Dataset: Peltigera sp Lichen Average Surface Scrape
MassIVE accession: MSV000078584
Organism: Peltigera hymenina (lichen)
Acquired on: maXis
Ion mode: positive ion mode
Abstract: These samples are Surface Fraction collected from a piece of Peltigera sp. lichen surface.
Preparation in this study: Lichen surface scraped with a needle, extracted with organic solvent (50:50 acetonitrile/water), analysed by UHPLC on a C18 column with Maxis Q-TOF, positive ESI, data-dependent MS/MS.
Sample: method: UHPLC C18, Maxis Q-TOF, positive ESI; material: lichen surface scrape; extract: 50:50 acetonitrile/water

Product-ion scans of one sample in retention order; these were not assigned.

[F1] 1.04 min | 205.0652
97.964/4.7
102.054/6.1
114.083/5.6
116.061/6.2
119.869/5.7
129.878/6.1
130.046/4.4
139.180/5.3
142.036/6.3
142.084/4.4
157.099/5.9
163.933/4.4
178.801/6.1
182.046/4.3
193.057/5.4
203.053/11.8
203.106/4.5
205.067/100.0

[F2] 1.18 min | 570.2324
99.045/5.2
100.959/2.9
102.050/2.5
102.131/2.6
127.037/4.2
136.061/2.5
136.077/3.1
154.065/2.5
158.028/2.4
167.079/2.4
172.095/4.0
182.977/3.0
187.067/2.4
190.105/35.6
191.107/4.3
205.071/4.6
207.109/3.3
214.114/3.8
221.134/2.6
228.132/2.8
247.138/2.5
247.214/2.7
282.117/2.6
283.091/6.2
285.148/3.3
289.113/2.8
292.157/2.4
317.147/2.7
338.672/2.4
367.120/5.7
381.156/2.6
394.164/4.2
506.549/2.4
550.120/4.5
568.176/3.5
570.237/100.0

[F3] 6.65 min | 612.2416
109.026/5.5
114.969/4.2
124.078/4.2
126.091/4.4
127.039/10.6
128.074/4.9
139.035/4.6
172.098/9.3
189.807/5.4
190.105/16.2
365.922/5.6
378.180/5.2
418.163/4.1
436.164/11.0
437.663/5.0
462.549/5.4
465.375/4.8
470.045/5.1
489.791/4.4
504.972/4.6
507.363/4.1
507.610/4.4
511.919/6.1
523.617/4.8
553.274/6.0
556.608/4.9
570.884/4.1
575.282/5.1
576.046/4.3
596.916/4.6
612.249/100.0

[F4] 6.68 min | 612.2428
97.027/4.9
109.030/5.4
113.061/4.3
172.098/8.4
173.093/3.9
187.054/2.9
190.108/18.4
191.110/6.9
365.805/3.9
373.100/5.9
397.932/4.1
400.764/4.9
405.896/3.9
418.160/3.3
436.169/7.5
437.048/3.6
476.979/6.4
481.769/3.8
511.794/4.2
540.276/3.8
542.499/4.4
605.046/4.5
610.625/3.6
612.245/100.0

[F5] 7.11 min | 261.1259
71.927/54.7
76.874/95.3
146.897/85.9
175.980/100.0
189.003/73.5
198.925/59.4
204.856/68.7
210.890/64.1
219.111/87.5
224.948/70.3
239.228/59.4
244.935/56.3
246.914/78.1
255.039/59.4
259.105/64.1
259.236/65.7

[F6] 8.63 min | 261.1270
134.940/4.9
146.994/5.1
164.971/6.1
171.987/4.7
178.849/5.4
182.988/6.5
183.063/5.3
186.983/5.7
198.188/5.4
208.191/6.9
213.041/4.5
216.931/4.8
217.934/6.4
219.174/10.6
219.942/6.0
229.068/7.1
233.031/4.5
236.986/5.4
237.924/5.4
243.023/6.0
244.944/5.1
244.994/5.1
252.047/6.2
256.953/5.6
259.111/6.9
259.150/6.4
261.131/100.0

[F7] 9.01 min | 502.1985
162.917/7.3
163.040/16.0
163.935/5.5
177.091/6.3
181.043/7.9
192.026/6.4
194.054/6.0
197.821/7.5
223.056/8.4
239.089/7.3
258.122/7.6
269.955/5.4
279.898/6.4
317.154/6.4
339.970/5.5
340.069/6.9
365.094/6.3
386.901/5.7
389.473/6.1
395.791/6.7
419.030/6.3
421.204/6.9
425.356/5.2
438.985/5.5
444.167/7.3
445.330/7.0
450.811/6.6
456.097/9.6
461.169/6.4
464.822/5.2
466.901/5.2
472.037/6.3
475.061/5.8
478.085/6.7
502.205/100.0

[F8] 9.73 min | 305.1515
100.020/100.0
115.966/84.9
127.003/77.3
156.889/63.7
180.883/56.0
186.855/63.7
205.058/69.7
234.261/57.6
237.139/68.2
242.075/63.7
247.130/69.7
263.904/54.5
281.977/72.7
288.123/54.5

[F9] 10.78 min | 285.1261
103.074/5.4
158.805/4.7
162.932/5.9
165.158/5.1
172.920/4.6
177.073/6.0
177.118/5.8
187.029/5.0
187.239/4.9
189.088/4.6
189.161/5.0
189.858/4.5
193.060/5.1
195.908/5.9
205.920/6.4
212.965/4.7
213.078/6.9
216.076/6.6
217.107/6.0
235.899/5.6
238.812/4.5
245.857/5.0
245.939/6.1
249.042/4.9
254.166/4.9
256.736/5.8
261.893/5.2
283.225/5.4
285.130/100.0

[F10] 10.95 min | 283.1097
115.956/7.6
133.085/6.8
145.122/11.3
151.007/7.9
153.123/6.5
156.098/7.6
176.853/7.1
177.916/7.9
199.043/9.9
199.898/6.1
211.057/22.3
211.935/7.4
212.060/6.0
213.076/7.3
213.928/6.1
214.070/6.0
218.996/5.8
220.176/6.6
224.966/6.6
225.223/6.3
239.154/6.8
240.078/6.8
241.886/8.1
242.918/7.4
248.069/8.4
253.944/8.3
261.098/9.5
261.961/6.0
265.017/6.6
265.257/6.3
268.929/9.5
271.790/6.5
280.872/7.1
281.092/13.3
281.142/6.6
283.113/100.0

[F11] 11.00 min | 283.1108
65.052/3.4
97.042/3.2
132.924/3.2
133.087/3.4
139.002/6.3
139.040/2.7
170.194/2.7
187.111/2.8
187.130/3.2
195.919/2.9
204.804/3.1
207.095/3.0
211.056/15.4
212.066/4.2
213.066/3.6
219.167/3.1
222.177/2.6
223.163/3.3
236.946/3.0
237.071/2.6
253.132/3.2
257.946/2.8
261.987/2.7
273.900/3.9
281.100/2.7
281.178/2.6
283.115/100.0

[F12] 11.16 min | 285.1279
106.092/70.5
113.059/40.0
121.117/36.5
133.083/38.3
148.964/49.6
176.073/35.6
186.184/38.3
189.865/35.6
202.892/39.1
215.204/38.3
229.083/37.4
236.903/32.2
251.899/38.3
265.899/40.0
269.981/33.0
279.901/30.4
283.109/28.7
285.129/100.0

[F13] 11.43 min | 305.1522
90.075/9.9
96.915/6.2
114.056/6.9
121.839/6.3
122.840/6.3
174.179/7.6
174.900/6.7
209.243/6.5
209.964/7.2
215.959/6.9
235.820/6.2
245.908/8.7
251.050/9.8
253.731/6.2
255.071/7.4
261.903/7.7
263.908/6.5
267.909/8.7
280.872/6.0
285.265/6.2
286.915/7.9
298.905/6.2
303.176/16.0
305.156/100.0

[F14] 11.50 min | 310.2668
141.953/5.4
149.095/6.4
151.071/6.3
159.121/6.3
159.996/6.4
165.124/5.5
185.890/7.7
200.019/5.5
202.861/6.3
206.966/6.0
224.139/5.4
226.952/7.0
241.066/6.3
246.038/6.9
251.191/6.3
251.974/9.5
252.123/7.2
271.153/6.4
310.270/100.0

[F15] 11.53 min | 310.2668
102.002/3.3
110.867/3.4
123.054/3.2
140.871/3.7
160.820/3.4
174.121/3.2
183.055/5.1
226.949/3.4
251.198/3.4
260.169/3.5
263.089/3.5
271.134/3.2
290.906/4.3
291.857/5.3
294.082/4.4
297.859/3.2
299.955/5.1
304.710/6.0
308.190/3.1
310.270/100.0

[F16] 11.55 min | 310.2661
104.870/3.2
113.104/2.4
140.114/3.6
151.044/3.4
155.005/3.5
170.079/3.0
172.123/2.5
174.897/2.6
181.092/3.4
211.038/3.3
229.161/3.0
232.879/3.0
244.944/3.6
247.070/3.7
253.988/2.8
269.109/3.1
273.890/3.0
280.278/4.1
283.790/2.1
290.241/4.3
301.346/2.5
302.916/3.1
308.168/2.8
310.270/100.0

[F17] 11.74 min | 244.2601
72.026/7.8
80.941/5.8
107.085/7.4
128.115/5.5
128.954/5.4
130.160/5.4
138.927/5.4
143.132/8.3
143.973/6.9
145.955/7.5
147.003/6.4
148.972/8.3
158.958/5.5
161.971/10.0
176.094/8.3
176.972/7.4
183.119/7.5
184.025/5.4
198.124/8.1
199.127/6.0
204.963/8.0
210.991/7.8
213.037/8.4
216.971/6.9
217.174/6.9
220.910/6.8
221.951/6.6
225.186/14.0
227.258/5.5
228.863/7.2
233.165/6.9
235.108/6.9
242.282/42.6
244.264/100.0

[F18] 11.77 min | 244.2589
65.887/4.3
121.101/3.6
146.962/3.4
151.110/3.8
152.985/4.1
174.034/3.4
185.923/4.3
185.996/5.5
188.032/3.6
189.177/4.2
189.860/4.1
194.015/4.7
201.782/3.6
202.036/6.9
203.048/3.9
203.101/3.6
204.002/4.4
204.970/3.9
210.904/3.3
211.920/3.7
225.138/3.9
226.188/4.4
226.250/3.6
242.280/17.5
244.262/100.0

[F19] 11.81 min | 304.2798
75.064/3.2
95.076/3.2
110.049/3.7
156.981/3.6
163.001/3.3
169.908/3.3
184.880/3.2
186.173/4.0
197.046/4.0
199.040/4.4
216.011/3.5
225.118/4.6
228.144/4.0
230.933/4.3
231.063/4.4
232.912/4.0
245.893/3.5
253.953/3.7
256.262/25.7
261.271/3.1
263.897/3.6
265.299/3.6
266.295/3.2
268.893/3.5
272.071/3.6
281.873/3.1
282.863/3.2
286.277/4.0
288.910/3.2
294.676/3.5
302.227/3.2
304.282/100.0

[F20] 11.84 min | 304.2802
91.052/4.0
104.071/3.7
114.905/3.9
120.072/4.9
123.963/3.5
130.969/3.5
145.821/3.3
148.103/4.0
149.083/3.8
160.119/3.6
163.904/3.5
165.035/4.9
165.810/4.0
167.926/4.0
173.864/3.7
175.068/4.4
178.907/4.9
201.169/3.5
216.055/4.4
218.019/3.5
226.889/3.7
232.992/3.3
236.229/3.6
251.981/3.3
256.259/17.1
257.273/4.0
263.018/3.3
263.861/3.5
264.897/3.7
280.981/3.7
281.919/3.4
282.906/3.5
290.943/4.8
291.755/4.0
294.919/4.0
304.283/100.0

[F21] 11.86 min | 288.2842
44.948/36.3
142.129/41.8
144.047/25.3
144.100/31.5
170.827/30.1
170.989/37.0
178.904/32.2
189.855/30.1
201.059/26.0
204.987/34.9
207.875/32.2
220.078/38.4
220.826/25.3
222.996/24.7
236.085/43.2
238.941/41.1
239.803/32.2
243.116/25.3
245.072/29.5
245.268/39.0
245.882/34.9
245.942/32.9
249.136/28.8
262.908/32.9
263.861/27.4
266.295/29.5
268.262/100.0
268.906/33.6
269.259/24.7
282.735/29.5
286.217/24.7
286.270/83.5

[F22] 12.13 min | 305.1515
112.972/2.9
136.035/2.6
140.834/3.0
141.186/4.3
150.055/4.7
151.058/4.0
152.070/5.6
160.149/2.7
164.026/2.8
167.084/3.1
171.982/2.9
199.892/2.9
207.066/4.6
225.889/2.9
227.892/2.9
233.931/3.8
244.185/3.6
245.072/3.1
245.889/3.2
246.160/2.9
246.895/2.9
247.176/3.3
256.159/2.9
258.029/3.1
268.994/3.8
275.920/4.9
281.914/3.6
283.101/2.7
288.998/3.0
289.713/3.3
291.361/3.6
291.897/3.5
302.265/2.9
303.135/36.4
303.219/3.2
305.155/100.0

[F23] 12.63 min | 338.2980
153.103/5.8
156.976/4.5
157.081/5.1
167.089/5.1
173.022/4.3
182.084/4.9
204.152/4.4
229.957/4.9
235.978/4.5
239.147/5.4
244.219/4.7
248.141/4.8
248.932/4.7
249.174/4.9
251.179/4.7
252.917/4.5
266.834/5.3
275.837/6.1
285.907/5.3
289.133/6.6
293.881/5.9
294.014/5.4
297.996/4.9
298.904/4.8
299.775/4.8
299.872/4.9
320.295/6.2
322.876/5.5
326.678/4.3
336.193/6.4
338.302/100.0

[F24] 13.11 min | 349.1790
140.957/7.3
143.943/7.2
146.089/6.4
173.093/6.4
187.108/5.7
193.052/6.0
246.064/5.8
259.108/8.5
266.916/6.3
272.977/6.6
273.900/7.0
279.083/7.2
289.144/5.5
297.801/5.7
303.876/5.4
307.869/5.2
321.904/5.4
339.772/5.7
340.789/6.3
347.299/7.0
349.182/100.0

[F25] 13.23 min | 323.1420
138.055/6.9
160.850/6.4
183.955/6.4
201.983/7.7
207.843/5.9
209.108/7.5
219.898/7.0
219.969/7.0
226.950/5.0
236.902/6.9
237.875/6.6
239.153/5.9
247.204/5.9
261.931/6.4
267.268/5.8
275.890/6.4
277.091/7.4
277.927/6.7
285.221/5.9
285.281/7.9
295.076/6.6
295.233/7.2
295.750/6.2
298.900/6.9
299.134/7.2
308.875/8.0
321.133/6.2
321.197/12.2
321.237/12.2
323.145/100.0

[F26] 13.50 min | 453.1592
121.926/9.1
131.104/9.3
151.977/7.3
176.065/7.8
220.102/7.0
239.162/10.3
245.103/6.7
249.192/6.2
279.164/8.8
302.995/6.7
309.015/7.2
310.283/6.3
311.255/34.8
312.254/10.0
313.268/7.0
321.179/8.2
335.164/9.6
337.819/6.8
377.887/8.8
379.265/7.3
381.280/7.3
394.110/6.8
396.869/8.2
407.771/6.3
407.868/6.3
412.119/6.3
416.048/6.8
418.321/6.8
419.816/9.0
421.788/7.7
433.216/6.5
450.228/9.1
451.267/6.7
451.318/8.0
451.348/6.7
453.166/100.0

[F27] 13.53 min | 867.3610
437.202/6.1
453.167/100.0
454.170/21.4
455.168/10.4
456.179/7.1

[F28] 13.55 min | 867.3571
453.168/100.0
454.172/18.6
455.172/10.6

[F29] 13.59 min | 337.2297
47.020/3.5
47.946/2.5
144.990/2.6
207.135/2.3
209.857/3.2
220.235/2.2
227.081/3.3
232.840/2.4
234.178/2.4
239.158/14.6
240.163/2.4
241.177/2.1
263.971/2.5
270.881/2.6
317.218/2.1
320.787/2.7
320.951/2.5
323.180/3.3
326.092/2.8
335.213/4.6
337.234/100.0

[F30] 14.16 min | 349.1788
109.101/6.8
150.941/8.1
179.022/5.5
240.078/6.2
245.119/5.7
251.157/5.5
261.040/6.1
261.716/5.4
275.887/5.5
290.252/6.1
291.185/5.4
297.880/6.7
307.852/6.7
337.384/5.4
347.169/6.4
349.180/100.0

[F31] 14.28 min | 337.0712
107.013/3.9
112.954/3.8
123.044/5.8
138.047/5.3
141.889/5.3
185.883/4.9
195.035/4.1
203.858/3.9
220.948/3.7
239.162/5.3
244.151/6.1
266.296/5.4
283.892/7.0
285.868/5.2
304.888/5.2
309.762/4.4
325.917/4.5
335.144/4.7
335.216/3.1
337.076/100.0

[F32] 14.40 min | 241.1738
109.146/6.9
120.092/5.8
122.094/7.3
127.112/5.2
133.080/13.3
139.982/5.5
157.888/6.0
161.968/5.2
171.041/6.6
185.980/5.4
186.105/8.2
218.228/8.2
221.072/6.1
222.144/6.1
225.118/6.3
239.156/18.2
241.176/100.0

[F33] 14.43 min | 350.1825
141.148/40.7
181.845/39.3
188.142/29.0
219.967/29.0
236.275/35.2
246.854/28.3
249.190/43.5
260.128/25.5
263.061/29.7
271.951/34.5
283.905/32.4
287.741/29.0
293.854/29.7
317.928/29.7
333.281/35.2
335.274/26.9
348.679/25.5
350.186/100.0

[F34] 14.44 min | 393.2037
135.069/6.6
167.107/6.6
192.077/7.3
205.123/7.6
226.943/6.7
227.177/9.8
266.103/6.7
267.293/8.4
272.272/8.0
306.745/6.7
306.892/8.2
324.068/6.4
328.836/6.9
335.314/7.5
344.218/7.8
346.848/7.5
355.291/9.8
358.167/6.6
359.189/8.9
372.343/6.9
390.247/6.6
391.225/4.7
391.285/7.3
393.207/100.0

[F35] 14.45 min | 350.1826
129.006/32.4
277.224/24.3
289.086/23.7
322.025/28.4
325.057/30.4
337.844/35.8
350.184/100.0

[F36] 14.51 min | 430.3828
103.945/15.6
123.107/18.0
125.034/17.2
184.885/16.0
205.123/16.8
224.932/18.8
225.829/18.8
226.951/30.8
244.212/17.6
244.928/14.0
251.242/21.6
256.831/15.2
271.943/20.0
282.337/27.2
289.140/14.4
311.289/100.0
312.295/24.8
314.829/17.6
339.228/24.8
339.720/21.2
345.796/18.4
346.140/15.2
357.308/20.0
360.068/16.0
368.837/19.6
370.157/18.8
382.777/16.8
389.147/23.2
390.802/19.2
397.345/19.6
409.211/16.4
410.376/15.6
414.379/20.4
421.865/20.0

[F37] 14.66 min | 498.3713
67.046/9.1
125.959/9.1
137.094/10.0
144.102/9.8
162.112/18.4
184.073/12.0
187.086/9.8
197.773/13.1
226.949/9.1
236.147/100.0
237.148/18.0
253.113/10.7
300.996/10.0
313.271/10.4
314.974/12.2
321.789/9.1
332.844/9.6
335.146/9.6
344.742/10.9
348.953/9.1
356.267/10.2
390.704/12.2
393.107/9.1
393.245/9.3
401.159/10.2
425.188/10.7
430.924/9.6
446.015/10.7
453.996/9.8
468.524/12.2
480.364/19.8
481.280/10.2
482.359/10.2
496.267/9.3
496.362/40.2
496.497/11.1

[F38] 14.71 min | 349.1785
157.818/7.1
190.989/6.1
231.212/6.4
239.853/9.0
250.096/5.8
267.082/8.6
289.747/6.6
301.211/6.3
302.844/7.9
307.158/7.4
312.778/7.4
319.851/8.0
334.288/5.5
342.349/5.8
347.079/6.9
347.182/9.4
347.264/9.6
349.182/100.0

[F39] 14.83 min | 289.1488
107.092/4.0
118.961/4.4
127.877/4.1
133.971/5.2
159.021/3.7
173.127/3.9
177.025/9.4
195.048/4.7
197.136/4.6
199.851/4.7
207.867/6.1
207.935/4.1
217.095/4.3
217.849/3.7
218.914/4.4
220.936/5.3
222.946/4.7
223.110/3.9
233.089/18.1
234.084/4.3
235.108/4.5
245.085/3.7
247.897/4.0
248.882/4.8
251.056/3.9
251.104/4.9
253.950/3.8
262.035/3.7
272.897/4.1
273.213/3.7
287.282/4.2
289.152/100.0

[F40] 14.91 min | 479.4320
124.912/10.3
178.083/9.1
199.156/6.9
202.886/8.7
202.937/7.6
217.112/8.2
226.125/7.1
252.164/8.7
263.164/7.1
266.071/6.5
296.164/8.2
302.224/10.3
321.323/11.4
322.332/7.4
322.786/6.4
334.939/6.5
340.080/6.4
346.800/7.8
405.372/6.5
406.394/6.4
421.362/15.4
422.365/5.4
423.366/5.8
444.314/6.9
455.259/9.6
461.429/34.5
462.428/18.2
477.300/6.7
479.437/100.0
